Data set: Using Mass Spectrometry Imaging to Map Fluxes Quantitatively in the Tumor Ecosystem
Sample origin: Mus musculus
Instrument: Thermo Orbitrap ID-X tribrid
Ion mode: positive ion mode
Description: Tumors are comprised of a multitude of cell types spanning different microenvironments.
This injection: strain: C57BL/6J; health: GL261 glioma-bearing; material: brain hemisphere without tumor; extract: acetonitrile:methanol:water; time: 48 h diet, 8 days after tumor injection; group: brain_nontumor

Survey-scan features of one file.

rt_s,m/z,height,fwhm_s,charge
505,536.885,3.1e3,39,-
505,236.950,3.1e3,44,-
507,158.958,3.9e4,8,-
507,728.809,2.7e4,89,-
507,880.827,1.8e4,31,-
507,90.091,1.3e4,19,-
507,112.051,8.6e3,12,-
507,392.915,8.4e3,39,-
507,115.087,7.7e3,10,-
507,100.076,6.4e3,8,-
507,103.131,6.1e3,15,-
507,116.071,6.0e3,27,-
507,91.054,4.7e3,73,-
507,123.040,4.7e3,60,-
507,393.919,4.3e3,42,-
507,139.123,4.1e3,44,-
507,129.102,3.7e3,48,-
507,390.891,3.4e3,41,-
507,257.973,3.4e3,39,-
507,118.123,2.6e3,29,-
507,238.934,2.5e3,15,-
509,259.975,6.2e3,25,-
509,277.986,2.3e3,27,-
509,147.984,2.2e3,41,-
511,102.127,2.4e4,8,-
511,130.050,1.2e4,48,-
511,139.018,5.6e3,40,-
511,795.960,4.4e3,8,-
511,110.060,3.6e3,69,-
511,375.905,2.1e3,25,-
513,619.996,1.8e4,12,-
513,98.983,1.4e4,27,-
513,215.016,8.6e3,12,-
513,299.004,8.2e3,48,-
513,83.060,7.4e3,16,-
513,528.886,6.2e3,8,-
513,213.095,4.6e3,87,-
513,456.909,3.5e3,31,-
513,408.892,3.0e3,16,-
513,190.067,2.9e3,37,-
